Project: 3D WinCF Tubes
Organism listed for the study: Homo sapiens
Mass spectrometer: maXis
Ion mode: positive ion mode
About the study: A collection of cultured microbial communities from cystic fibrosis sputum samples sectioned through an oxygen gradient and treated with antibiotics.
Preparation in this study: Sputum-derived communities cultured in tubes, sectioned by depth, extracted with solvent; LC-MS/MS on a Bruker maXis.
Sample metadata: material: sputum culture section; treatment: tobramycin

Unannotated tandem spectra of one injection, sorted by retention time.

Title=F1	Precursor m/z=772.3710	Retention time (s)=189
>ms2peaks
176.066 | 15
204.085 | 15
211.146 | 17
213.147 | 11
245.068 | 26
247.091 | 14
261.143 | 27
286.138 | 26
358.196 | 100
359.200 | 24
387.193 | 16
414.994 | 11
415.178 | 11
494.239 | 14
512.216 | 20
625.315 | 14
647.272 | 13
772.369 | 66

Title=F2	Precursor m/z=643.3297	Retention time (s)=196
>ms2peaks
135.002 | 15
155.042 | 14
156.070 | 21
159.087 | 14
175.057 | 15
229.153 | 100
230.156 | 14
254.257 | 14
255.130 | 15
286.140 | 38
352.147 | 29
387.183 | 32
415.186 | 29
453.751 | 16
466.861 | 15
521.041 | 15
569.134 | 15
643.326 | 16

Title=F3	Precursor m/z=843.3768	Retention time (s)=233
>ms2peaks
138.057 | 31
176.991 | 29
184.057 | 29
238.091 | 29
345.116 | 28
384.193 | 29
511.251 | 34
552.172 | 32
552.532 | 29
670.794 | 36
699.004 | 29
717.818 | 27
731.824 | 31
737.233 | 27
749.046 | 28
778.691 | 33
836.122 | 44
843.376 | 100

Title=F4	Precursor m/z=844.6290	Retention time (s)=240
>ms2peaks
175.033 | 79
257.067 | 77
265.039 | 88
487.846 | 86
496.849 | 78
555.943 | 90
640.453 | 92
657.366 | 75
746.675 | 74
753.093 | 75
774.447 | 100
778.341 | 92
799.012 | 81
799.985 | 77
839.106 | 78
839.371 | 85
841.279 | 85
844.635 | 93

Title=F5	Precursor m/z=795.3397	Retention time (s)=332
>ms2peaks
90.879 | 5
116.064 | 4
121.057 | 4
237.763 | 4
266.046 | 4
268.115 | 4
271.954 | 4
325.214 | 4
333.403 | 5
409.163 | 100
410.163 | 37
411.166 | 11
415.283 | 4
446.977 | 4
507.200 | 4
545.066 | 4
556.993 | 4
627.132 | 4

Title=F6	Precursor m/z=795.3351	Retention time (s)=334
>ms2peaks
130.107 | 10
158.094 | 10
176.066 | 10
177.054 | 9
216.100 | 11
260.049 | 11
345.285 | 9
408.806 | 10
409.104 | 10
409.160 | 100
410.164 | 23
411.171 | 17
494.136 | 12
533.810 | 10
548.268 | 11
569.381 | 11
606.538 | 9
792.440 | 9

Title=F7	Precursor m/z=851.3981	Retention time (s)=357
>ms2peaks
120.090 | 6
132.098 | 6
173.092 | 7
234.071 | 6
351.187 | 5
353.190 | 6
415.213 | 10
416.199 | 6
437.194 | 100
437.270 | 5
438.198 | 52
439.205 | 15
440.798 | 6
516.843 | 5
556.191 | 6
558.828 | 8
655.842 | 6
760.524 | 6

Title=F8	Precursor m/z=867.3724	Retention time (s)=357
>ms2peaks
121.110 | 4
134.930 | 4
210.959 | 4
215.038 | 4
283.149 | 4
309.275 | 4
316.681 | 4
370.079 | 5
437.190 | 9
438.191 | 4
453.166 | 100
453.217 | 7
453.408 | 4
454.170 | 45
455.164 | 8
456.163 | 10
603.537 | 4
612.079 | 4

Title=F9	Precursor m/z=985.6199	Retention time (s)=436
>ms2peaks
150.974 | 9
184.084 | 8
202.103 | 9
233.026 | 8
322.138 | 9
364.284 | 11
422.430 | 10
443.255 | 11
453.366 | 12
461.249 | 9
504.306 | 100
505.312 | 57
506.313 | 14
546.351 | 10
605.550 | 9
661.311 | 9
766.571 | 9
808.592 | 12

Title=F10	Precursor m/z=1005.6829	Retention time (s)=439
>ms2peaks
104.107 | 17
184.071 | 8
324.185 | 7
395.163 | 7
482.319 | 5
506.356 | 9
522.752 | 8
524.226 | 6
524.369 | 100
525.378 | 32
526.372 | 12
546.346 | 9
547.380 | 7
548.359 | 6
666.314 | 6
721.938 | 6
798.218 | 8
888.603 | 6

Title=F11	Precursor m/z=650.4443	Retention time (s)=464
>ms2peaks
73.954 | 10
111.119 | 11
175.028 | 9
184.073 | 100
184.108 | 13
185.078 | 8
227.168 | 12
231.104 | 10
264.301 | 9
351.246 | 13
411.399 | 12
425.078 | 11
427.993 | 8
449.287 | 12
483.435 | 10
564.445 | 10
616.450 | 9
648.346 | 10

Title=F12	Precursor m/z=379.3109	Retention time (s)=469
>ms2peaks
75.111 | 9
80.946 | 9
149.111 | 18
181.068 | 10
182.080 | 33
183.053 | 8
183.084 | 8
184.069 | 10
194.157 | 10
196.109 | 9
246.183 | 11
293.197 | 9
320.290 | 9
359.338 | 13
360.338 | 9
362.331 | 9
377.342 | 8
379.309 | 100

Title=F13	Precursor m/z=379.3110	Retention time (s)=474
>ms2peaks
105.066 | 11
129.068 | 13
149.106 | 11
170.077 | 11
172.957 | 10
182.086 | 20
183.088 | 16
184.072 | 12
184.092 | 10
195.093 | 11
196.099 | 11
243.939 | 12
280.184 | 9
293.152 | 10
307.175 | 9
325.824 | 11
359.352 | 9
379.312 | 100

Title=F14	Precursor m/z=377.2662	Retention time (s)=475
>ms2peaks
124.998 | 22
129.101 | 31
152.037 | 23
164.922 | 23
172.946 | 20
176.066 | 21
178.113 | 25
181.070 | 27
182.080 | 100
183.090 | 22
195.085 | 27
196.101 | 22
216.118 | 34
241.180 | 27
251.949 | 19
265.275 | 20
359.335 | 28
363.387 | 27

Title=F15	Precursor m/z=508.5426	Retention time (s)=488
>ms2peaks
125.000 | 15
140.066 | 14
140.082 | 14
152.061 | 17
161.100 | 15
162.113 | 14
228.076 | 13
229.240 | 17
238.266 | 14
284.295 | 17
369.335 | 18
370.343 | 14
421.185 | 13
435.394 | 14
451.336 | 30
452.351 | 14
506.314 | 17
508.545 | 100

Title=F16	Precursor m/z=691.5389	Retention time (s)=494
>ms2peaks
102.066 | 11
125.002 | 11
160.034 | 12
161.127 | 13
174.075 | 11
184.075 | 26
254.213 | 11
284.258 | 16
284.292 | 12
308.294 | 11
309.296 | 15
326.348 | 12
482.871 | 13
550.520 | 100
550.640 | 14
551.523 | 23
553.542 | 16
604.510 | 14

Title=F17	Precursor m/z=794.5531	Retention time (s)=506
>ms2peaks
184.071 | 100
185.074 | 18
277.214 | 17
495.405 | 42
535.438 | 26
536.436 | 19
606.551 | 19
613.482 | 26
617.514 | 19
618.511 | 24
635.518 | 18
636.524 | 20
737.474 | 16
737.555 | 17
738.475 | 18
776.541 | 17
792.528 | 18
792.584 | 17

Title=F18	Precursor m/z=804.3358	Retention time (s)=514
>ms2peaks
165.115 | 9
167.041 | 24
167.130 | 12
168.037 | 26
184.073 | 100
185.073 | 12
617.512 | 13
659.285 | 33
660.286 | 19
660.607 | 11
661.613 | 21
749.505 | 13
786.521 | 12
801.664 | 13
801.702 | 11
802.606 | 15
802.682 | 11
804.326 | 11

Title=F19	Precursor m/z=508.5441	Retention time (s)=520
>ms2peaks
95.083 | 5
98.983 | 4
112.050 | 4
121.064 | 4
125.000 | 4
140.084 | 5
149.017 | 5
189.004 | 4
240.261 | 4
242.287 | 5
243.933 | 4
256.263 | 7
284.295 | 6
326.082 | 4
395.338 | 4
410.283 | 4
506.448 | 5
508.545 | 100

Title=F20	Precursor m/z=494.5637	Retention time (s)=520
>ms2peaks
104.010 | 6
112.111 | 9
121.099 | 5
167.063 | 5
206.933 | 6
242.282 | 14
270.310 | 5
284.299 | 7
295.228 | 7
309.125 | 6
311.299 | 7
323.171 | 5
352.190 | 5
376.906 | 7
410.428 | 5
428.289 | 7
445.813 | 6
494.563 | 100

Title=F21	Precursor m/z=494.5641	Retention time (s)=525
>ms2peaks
109.096 | 10
119.090 | 10
120.005 | 11
126.073 | 11
133.085 | 13
162.992 | 8
184.075 | 8
196.109 | 8
209.115 | 8
233.169 | 13
243.290 | 10
254.286 | 12
271.325 | 9
344.661 | 10
408.420 | 8
430.736 | 10
491.991 | 10
494.563 | 100

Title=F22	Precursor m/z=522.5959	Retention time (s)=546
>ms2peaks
121.064 | 4
144.081 | 4
155.020 | 4
174.146 | 3
177.118 | 4
184.076 | 7
229.192 | 3
239.154 | 5
259.083 | 4
264.266 | 3
267.273 | 4
268.288 | 3
276.206 | 3
293.983 | 4
323.278 | 3
399.269 | 5
497.293 | 3
522.597 | 100

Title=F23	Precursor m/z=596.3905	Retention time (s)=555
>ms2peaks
81.068 | 16
98.986 | 14
155.011 | 13
167.187 | 15
173.020 | 34
173.049 | 16
184.072 | 29
310.310 | 30
311.316 | 38
313.187 | 15
321.284 | 13
353.322 | 13
356.348 | 14
410.211 | 13
411.383 | 100
412.239 | 14
424.383 | 24
517.388 | 13

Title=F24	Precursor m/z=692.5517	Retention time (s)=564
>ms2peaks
121.105 | 15
184.072 | 100
185.072 | 15
191.182 | 11
204.083 | 20
205.087 | 11
222.055 | 11
264.268 | 23
353.230 | 15
377.226 | 12
450.349 | 11
520.508 | 21
550.516 | 16
551.504 | 12
577.497 | 12
583.359 | 16
606.407 | 12
690.522 | 17

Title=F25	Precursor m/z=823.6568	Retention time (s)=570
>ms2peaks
104.113 | 13
184.073 | 100
185.075 | 17
186.078 | 20
264.268 | 15
305.979 | 22
423.321 | 71
423.428 | 13
424.326 | 53
425.324 | 12
441.331 | 33
523.380 | 12
639.500 | 18
756.540 | 20
763.479 | 19
820.564 | 14
821.574 | 16
821.674 | 13

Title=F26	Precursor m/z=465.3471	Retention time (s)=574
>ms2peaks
100.986 | 18
223.054 | 13
239.150 | 11
265.245 | 11
308.340 | 17
325.117 | 11
326.308 | 15
354.356 | 12
369.345 | 13
377.293 | 100
377.340 | 15
378.293 | 35
379.294 | 13
405.288 | 17
406.289 | 15
423.300 | 26
424.302 | 18
465.348 | 13

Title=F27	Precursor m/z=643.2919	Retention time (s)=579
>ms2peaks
87.047 | 3
164.007 | 3
171.113 | 3
183.112 | 3
230.141 | 3
233.172 | 3
264.264 | 3
282.124 | 3
336.168 | 3
352.253 | 3
371.986 | 3
511.202 | 3
606.565 | 3
611.996 | 3
623.324 | 4
624.321 | 5
641.591 | 3
643.292 | 100

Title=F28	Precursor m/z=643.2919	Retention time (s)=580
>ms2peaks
109.077 | 10
140.068 | 9
142.148 | 8
156.081 | 10
229.159 | 8
235.052 | 10
249.152 | 10
282.273 | 14
313.274 | 14
335.177 | 8
364.332 | 8
455.452 | 11
511.229 | 9
585.446 | 8
623.306 | 12
628.472 | 8
636.155 | 9
643.291 | 100

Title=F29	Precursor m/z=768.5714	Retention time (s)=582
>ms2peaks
123.116 | 8
146.979 | 6
164.007 | 9
184.073 | 100
185.074 | 7
209.147 | 6
341.303 | 7
577.518 | 6
623.511 | 7
625.510 | 8
626.514 | 10
627.540 | 8
628.537 | 12
629.539 | 11
709.518 | 7
710.518 | 8
725.579 | 6
766.538 | 7

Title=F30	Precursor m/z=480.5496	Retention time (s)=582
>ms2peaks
177.112 | 11
184.085 | 14
187.134 | 11
199.111 | 14
201.977 | 13
211.043 | 10
219.168 | 12
228.272 | 14
249.940 | 10
265.263 | 13
346.011 | 11
349.164 | 10
428.015 | 11
451.507 | 12
465.518 | 13
478.425 | 14
478.461 | 15
480.551 | 100

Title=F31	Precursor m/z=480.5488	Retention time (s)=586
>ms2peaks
95.083 | 10
105.071 | 12
184.074 | 18
226.085 | 10
251.126 | 10
254.276 | 12
256.294 | 13
299.211 | 10
326.280 | 10
340.321 | 10
340.365 | 9
361.227 | 13
391.396 | 13
439.340 | 10
464.521 | 10
478.433 | 12
478.535 | 10
480.547 | 100

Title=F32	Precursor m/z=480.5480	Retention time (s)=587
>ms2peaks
115.000 | 8
147.111 | 11
184.891 | 9
187.019 | 10
196.140 | 9
205.093 | 10
228.278 | 8
242.284 | 9
254.281 | 9
259.274 | 8
260.967 | 8
270.311 | 11
312.128 | 10
435.307 | 8
464.511 | 10
466.334 | 8
478.546 | 9
480.548 | 100

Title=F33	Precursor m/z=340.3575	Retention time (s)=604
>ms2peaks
88.075 | 11
89.079 | 11
102.970 | 8
110.089 | 9
172.090 | 8
175.031 | 8
184.074 | 7
185.211 | 11
187.118 | 12
215.097 | 8
241.104 | 10
264.265 | 9
270.316 | 10
284.159 | 7
296.154 | 9
297.169 | 9
338.358 | 9
340.357 | 100

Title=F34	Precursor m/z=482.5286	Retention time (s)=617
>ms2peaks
98.093 | 12
198.153 | 13
208.208 | 10
214.255 | 14
226.250 | 11
230.251 | 12
240.277 | 12
254.284 | 26
255.291 | 13
256.266 | 11
284.329 | 10
326.304 | 37
336.367 | 13
364.347 | 10
439.386 | 12
464.521 | 15
480.551 | 100
482.530 | 66

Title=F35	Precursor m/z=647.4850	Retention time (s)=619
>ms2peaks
129.992 | 14
229.978 | 12
252.272 | 15
254.046 | 13
262.249 | 18
263.261 | 13
280.266 | 13
282.329 | 13
335.221 | 25
336.232 | 13
395.335 | 13
469.366 | 13
507.434 | 27
519.372 | 13
537.371 | 16
599.519 | 12
645.485 | 23
647.483 | 100

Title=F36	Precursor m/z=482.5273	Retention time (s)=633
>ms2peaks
85.097 | 15
101.068 | 11
228.259 | 13
229.239 | 12
240.276 | 13
256.305 | 12
266.136 | 14
270.281 | 12
282.307 | 21
284.177 | 11
322.343 | 15
323.377 | 12
344.133 | 12
370.328 | 21
439.388 | 12
464.510 | 15
480.549 | 77
482.532 | 100

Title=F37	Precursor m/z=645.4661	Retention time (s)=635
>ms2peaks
105.070 | 19
124.090 | 12
127.113 | 19
218.150 | 15
239.245 | 12
264.258 | 24
265.271 | 21
298.773 | 14
313.279 | 14
334.208 | 16
341.306 | 12
365.374 | 14
379.019 | 12
389.228 | 23
509.161 | 12
587.544 | 17
643.526 | 13
645.465 | 100

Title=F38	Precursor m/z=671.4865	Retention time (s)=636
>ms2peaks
89.056 | 8
133.088 | 9
173.101 | 9
219.206 | 8
264.267 | 12
278.212 | 10
280.231 | 8
299.298 | 9
313.263 | 8
333.199 | 14
388.275 | 9
389.232 | 18
391.199 | 9
585.539 | 8
601.445 | 9
610.365 | 8
669.465 | 10
671.487 | 100

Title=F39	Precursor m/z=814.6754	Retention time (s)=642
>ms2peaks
90.976 | 12
104.107 | 14
136.116 | 13
146.985 | 12
184.073 | 100
250.254 | 13
255.156 | 18
264.265 | 47
265.249 | 12
313.091 | 11
513.519 | 13
613.602 | 11
618.621 | 23
625.536 | 13
688.618 | 12
697.476 | 13
811.642 | 11
812.618 | 11

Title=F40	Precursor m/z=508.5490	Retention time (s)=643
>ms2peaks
133.086 | 11
162.046 | 5
242.286 | 6
254.282 | 9
256.037 | 6
256.262 | 12
257.265 | 8
268.303 | 5
270.327 | 8
284.294 | 8
285.299 | 7
286.310 | 9
300.172 | 6
326.339 | 5
464.532 | 6
492.553 | 11
506.535 | 5
508.548 | 100

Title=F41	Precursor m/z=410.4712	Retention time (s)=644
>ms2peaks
134.085 | 7
158.114 | 8
186.221 | 8
189.119 | 7
197.032 | 7
213.084 | 8
214.258 | 5
255.114 | 7
264.267 | 8
268.080 | 7
272.975 | 7
293.959 | 6
349.194 | 10
355.148 | 8
356.126 | 7
371.159 | 7
406.135 | 5
410.471 | 100

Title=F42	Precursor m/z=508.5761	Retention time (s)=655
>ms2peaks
130.125 | 7
140.068 | 7
167.068 | 7
175.033 | 7
185.097 | 7
226.259 | 7
256.259 | 10
258.296 | 7
280.307 | 7
282.312 | 10
284.297 | 10
286.317 | 8
294.351 | 8
318.797 | 9
381.319 | 12
492.551 | 7
506.591 | 8
508.578 | 100

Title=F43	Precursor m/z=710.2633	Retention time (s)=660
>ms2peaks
184.078 | 14
228.101 | 16
260.167 | 12
266.170 | 13
358.788 | 12
377.227 | 12
565.491 | 14
574.498 | 12
641.509 | 18
667.236 | 100
668.241 | 46
669.238 | 41
669.987 | 12
670.233 | 25
683.608 | 12
708.268 | 53
708.518 | 16
710.265 | 17

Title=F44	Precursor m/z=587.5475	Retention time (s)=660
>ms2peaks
97.098 | 10
101.059 | 9
173.132 | 12
199.032 | 8
211.046 | 10
233.027 | 9
243.173 | 10
266.254 | 9
313.273 | 9
331.258 | 10
335.254 | 9
343.154 | 9
358.998 | 9
466.545 | 9
489.258 | 11
585.552 | 10
585.615 | 9
587.551 | 100

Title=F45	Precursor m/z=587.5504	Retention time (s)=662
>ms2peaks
97.098 | 10
110.073 | 11
118.059 | 13
123.118 | 10
149.135 | 9
203.126 | 7
249.159 | 10
253.116 | 8
311.287 | 8
352.371 | 10
490.162 | 9
545.364 | 8
559.279 | 7
559.890 | 9
568.166 | 7
584.609 | 7
585.616 | 16
587.549 | 100

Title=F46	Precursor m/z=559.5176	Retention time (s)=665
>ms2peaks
147.116 | 12
158.962 | 8
168.142 | 14
190.099 | 9
247.239 | 14
254.169 | 11
254.978 | 9
255.242 | 9
298.019 | 9
338.252 | 10
394.375 | 13
402.326 | 9
414.081 | 9
458.401 | 10
519.483 | 11
542.254 | 9
556.577 | 17
559.517 | 100

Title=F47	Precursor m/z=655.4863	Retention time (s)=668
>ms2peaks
85.103 | 15
101.072 | 14
178.163 | 13
183.125 | 15
212.083 | 13
265.112 | 12
269.301 | 12
304.240 | 12
308.325 | 23
328.174 | 14
336.250 | 12
339.292 | 14
446.887 | 13
494.569 | 12
588.526 | 44
643.766 | 14
653.457 | 17
655.488 | 100

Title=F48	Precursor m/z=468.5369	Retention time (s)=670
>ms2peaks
104.966 | 2
152.098 | 3
177.054 | 3
212.228 | 3
239.042 | 3
242.283 | 3
243.287 | 3
270.310 | 4
286.841 | 3
308.147 | 3
329.173 | 3
352.219 | 3
354.214 | 3
462.666 | 3
463.217 | 3
466.534 | 100
466.814 | 3
468.539 | 22

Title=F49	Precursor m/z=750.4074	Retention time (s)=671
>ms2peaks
174.154 | 14
184.073 | 30
236.963 | 15
249.258 | 15
308.331 | 15
542.503 | 14
592.391 | 13
606.539 | 18
615.529 | 13
617.541 | 15
694.536 | 14
709.378 | 100
710.378 | 54
710.486 | 18
711.376 | 67
711.504 | 20
712.385 | 37
746.468 | 16

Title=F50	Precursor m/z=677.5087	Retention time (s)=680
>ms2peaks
106.068 | 5
162.053 | 7
191.175 | 5
211.035 | 6
232.960 | 5
391.294 | 5
417.274 | 6
435.281 | 6
436.286 | 15
453.282 | 10
590.479 | 16
591.480 | 6
592.481 | 6
635.635 | 5
659.491 | 7
661.532 | 6
674.510 | 5
677.511 | 100

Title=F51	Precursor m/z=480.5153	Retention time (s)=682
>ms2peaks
74.935 | 6
102.091 | 5
176.064 | 7
182.097 | 5
226.248 | 11
228.229 | 5
229.237 | 4
230.248 | 4
236.236 | 6
243.288 | 4
254.284 | 9
256.261 | 15
258.278 | 8
270.324 | 6
283.094 | 4
284.292 | 6
437.374 | 5
480.515 | 100

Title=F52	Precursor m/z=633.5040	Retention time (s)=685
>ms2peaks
92.052 | 27
109.109 | 21
184.127 | 18
188.070 | 19
247.207 | 19
259.226 | 23
263.146 | 20
264.263 | 25
311.289 | 23
319.230 | 21
349.234 | 21
362.925 | 25
473.123 | 24
630.377 | 20
630.468 | 41
630.589 | 19
631.488 | 100
633.509 | 74

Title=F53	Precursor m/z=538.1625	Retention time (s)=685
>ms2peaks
147.065 | 24
149.043 | 33
263.294 | 23
264.264 | 29
281.049 | 24
281.300 | 25
282.277 | 100
283.276 | 29
284.291 | 31
299.063 | 94
300.058 | 21
301.058 | 46
344.980 | 36
359.020 | 26
360.026 | 25
492.545 | 25
536.583 | 62
536.604 | 79

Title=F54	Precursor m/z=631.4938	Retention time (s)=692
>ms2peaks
124.089 | 11
149.135 | 9
214.265 | 9
226.950 | 11
245.231 | 9
310.278 | 9
313.268 | 17
317.213 | 10
319.226 | 11
320.228 | 10
321.240 | 11
338.287 | 10
358.981 | 10
375.251 | 13
377.268 | 10
443.343 | 10
571.683 | 10
631.493 | 100

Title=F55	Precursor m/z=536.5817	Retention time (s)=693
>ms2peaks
130.171 | 25
147.102 | 23
149.050 | 27
176.070 | 23
193.116 | 22
240.100 | 23
254.291 | 23
271.166 | 22
282.279 | 76
282.316 | 43
283.287 | 35
284.294 | 26
299.056 | 32
469.239 | 29
481.910 | 22
492.554 | 24
534.579 | 28
536.582 | 100

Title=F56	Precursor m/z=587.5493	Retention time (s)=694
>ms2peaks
88.901 | 13
134.973 | 14
135.004 | 11
176.067 | 15
226.953 | 11
243.003 | 11
270.060 | 11
273.080 | 9
283.282 | 9
320.170 | 10
378.793 | 10
407.338 | 9
486.392 | 10
531.399 | 11
545.356 | 10
584.608 | 10
585.613 | 15
587.548 | 100

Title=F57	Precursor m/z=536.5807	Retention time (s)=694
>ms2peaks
123.037 | 20
132.104 | 22
174.057 | 22
254.278 | 33
262.254 | 34
264.271 | 25
282.279 | 100
282.309 | 21
283.286 | 30
284.297 | 20
299.067 | 20
305.155 | 20
318.802 | 23
482.535 | 20
492.555 | 20
499.264 | 22
534.559 | 21
534.623 | 22

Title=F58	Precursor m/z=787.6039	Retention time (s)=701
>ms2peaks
146.977 | 15
164.007 | 9
165.935 | 8
184.074 | 100
185.080 | 12
341.331 | 9
450.888 | 8
464.222 | 8
577.529 | 8
579.526 | 10
647.504 | 9
649.521 | 11
657.497 | 9
719.580 | 8
731.590 | 9
747.503 | 11
784.598 | 12
787.605 | 11

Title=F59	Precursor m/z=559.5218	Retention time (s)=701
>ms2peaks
96.090 | 13
158.968 | 13
168.036 | 12
177.118 | 12
184.890 | 12
206.060 | 16
212.229 | 15
216.924 | 19
251.193 | 20
283.269 | 12
446.408 | 14
516.327 | 14
519.258 | 15
556.401 | 13
556.594 | 16
557.315 | 13
557.589 | 14
559.524 | 100

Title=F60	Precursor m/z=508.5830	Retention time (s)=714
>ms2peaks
176.069 | 9
177.110 | 8
254.285 | 13
255.302 | 8
256.275 | 9
256.303 | 10
268.290 | 7
270.316 | 9
283.267 | 8
283.315 | 9
296.155 | 8
310.298 | 8
363.805 | 9
398.198 | 9
493.558 | 11
502.356 | 8
506.537 | 13
508.583 | 100

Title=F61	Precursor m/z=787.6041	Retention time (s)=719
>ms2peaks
124.999 | 12
146.981 | 9
164.011 | 16
183.062 | 9
184.074 | 100
243.233 | 9
390.246 | 9
479.408 | 9
494.736 | 9
593.518 | 10
741.447 | 10
783.570 | 11
783.584 | 12
784.577 | 11
784.629 | 11
785.570 | 9
785.641 | 15
787.605 | 25

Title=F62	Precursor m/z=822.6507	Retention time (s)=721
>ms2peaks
164.007 | 11
184.071 | 13
227.193 | 13
230.993 | 14
255.153 | 12
264.267 | 15
418.853 | 12
421.383 | 18
456.332 | 13
503.364 | 11
589.572 | 11
623.362 | 12
647.534 | 12
818.588 | 15
819.562 | 13
820.597 | 12
821.064 | 14
822.644 | 100

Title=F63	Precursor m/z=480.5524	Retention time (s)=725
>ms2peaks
85.102 | 7
226.251 | 10
226.280 | 9
230.251 | 8
239.140 | 7
256.254 | 6
258.284 | 8
276.029 | 8
282.318 | 8
283.326 | 8
285.297 | 6
298.306 | 7
307.006 | 7
464.523 | 17
470.489 | 6
477.656 | 6
479.052 | 8
480.552 | 100

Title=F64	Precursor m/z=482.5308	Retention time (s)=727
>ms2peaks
151.000 | 11
166.104 | 9
226.250 | 15
242.285 | 16
254.084 | 10
254.281 | 13
254.991 | 10
255.282 | 19
256.141 | 9
270.315 | 11
273.103 | 9
282.318 | 19
296.350 | 11
413.325 | 9
442.718 | 12
479.332 | 13
480.548 | 100
482.529 | 49

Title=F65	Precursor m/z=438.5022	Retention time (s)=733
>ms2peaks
64.921 | 9
104.008 | 11
105.075 | 11
137.096 | 7
183.072 | 7
196.085 | 7
201.818 | 7
214.248 | 7
242.284 | 8
254.137 | 7
269.110 | 8
292.169 | 7
298.132 | 7
324.703 | 7
327.251 | 9
379.149 | 8
436.382 | 7
438.504 | 100

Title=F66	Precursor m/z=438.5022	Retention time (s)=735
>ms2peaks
87.043 | 9
90.972 | 7
184.983 | 11
187.232 | 8
195.970 | 8
214.246 | 14
229.017 | 7
236.988 | 8
242.278 | 8
243.297 | 8
249.155 | 14
272.206 | 8
313.133 | 8
352.283 | 8
372.171 | 9
436.345 | 10
436.432 | 7
438.503 | 100

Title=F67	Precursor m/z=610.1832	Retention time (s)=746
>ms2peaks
167.058 | 25
221.084 | 31
222.081 | 22
239.096 | 55
240.093 | 22
264.267 | 23
266.999 | 48
281.052 | 19
282.045 | 16
285.008 | 46
286.006 | 22
287.010 | 26
299.060 | 45
344.972 | 22
355.072 | 100
357.066 | 42
400.977 | 21
489.050 | 22

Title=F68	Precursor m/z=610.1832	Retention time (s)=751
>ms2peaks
147.063 | 15
149.043 | 22
167.052 | 15
221.083 | 34
222.086 | 17
239.096 | 50
240.095 | 16
266.997 | 20
281.048 | 26
285.010 | 39
299.062 | 44
300.062 | 24
301.057 | 14
355.069 | 100
356.070 | 31
357.063 | 23
400.986 | 16
418.997 | 19

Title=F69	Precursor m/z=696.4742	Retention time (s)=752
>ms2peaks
130.055 | 5
247.235 | 6
265.249 | 7
266.270 | 6
277.214 | 6
309.289 | 6
310.286 | 6
419.213 | 6
557.922 | 6
560.244 | 6
560.502 | 100
561.503 | 54
562.506 | 14
563.495 | 9
602.517 | 6
632.489 | 6
652.586 | 7
694.623 | 16

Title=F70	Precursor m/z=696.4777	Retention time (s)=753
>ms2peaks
90.974 | 5
118.082 | 4
236.300 | 4
264.269 | 4
266.254 | 4
273.987 | 6
398.189 | 5
517.220 | 4
544.482 | 4
559.667 | 4
560.502 | 100
560.578 | 5
561.505 | 28
562.505 | 6
563.523 | 4
656.511 | 4
676.645 | 4
694.620 | 13

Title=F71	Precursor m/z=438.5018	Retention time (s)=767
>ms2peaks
104.007 | 11
113.117 | 8
147.017 | 7
161.082 | 8
187.226 | 8
214.250 | 9
233.026 | 9
242.274 | 7
245.082 | 7
254.840 | 7
279.133 | 7
301.214 | 7
322.092 | 7
328.992 | 8
352.917 | 8
360.248 | 7
436.385 | 9
438.500 | 100

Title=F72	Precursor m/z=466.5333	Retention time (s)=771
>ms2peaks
128.108 | 6
176.059 | 4
214.248 | 4
216.922 | 4
242.291 | 9
244.268 | 4
254.292 | 5
258.132 | 5
282.320 | 5
305.088 | 4
317.152 | 4
405.201 | 4
422.459 | 5
429.273 | 4
455.086 | 5
462.568 | 4
464.521 | 4
466.533 | 100

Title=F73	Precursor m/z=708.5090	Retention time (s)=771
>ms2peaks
168.128 | 9
184.072 | 13
308.140 | 9
367.278 | 9
439.217 | 10
454.074 | 9
495.266 | 71
495.348 | 12
496.269 | 14
507.504 | 9
551.330 | 87
552.324 | 32
579.118 | 9
607.390 | 100
608.395 | 64
663.450 | 67
664.455 | 45
665.451 | 21

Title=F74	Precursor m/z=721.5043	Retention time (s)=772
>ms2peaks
93.070 | 7
104.105 | 6
151.153 | 5
189.170 | 5
247.206 | 7
313.206 | 6
443.411 | 5
495.269 | 8
551.326 | 6
552.324 | 11
577.519 | 9
578.510 | 8
607.386 | 12
663.466 | 14
679.464 | 6
683.428 | 5
685.434 | 100
721.506 | 6

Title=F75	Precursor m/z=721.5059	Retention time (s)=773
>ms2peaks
145.100 | 6
155.012 | 6
184.067 | 14
307.283 | 6
495.264 | 9
499.147 | 6
535.480 | 6
551.330 | 11
602.152 | 6
605.542 | 8
607.388 | 17
616.553 | 6
660.545 | 6
663.452 | 10
666.492 | 6
685.435 | 100
686.429 | 6
719.475 | 6

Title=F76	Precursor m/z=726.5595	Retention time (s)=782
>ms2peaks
122.073 | 17
133.099 | 15
146.982 | 25
184.083 | 16
195.026 | 15
203.182 | 14
226.959 | 14
542.491 | 70
543.494 | 45
605.546 | 20
628.542 | 16
666.482 | 77
667.485 | 18
682.481 | 23
685.433 | 100
686.441 | 77
687.438 | 32
726.552 | 19
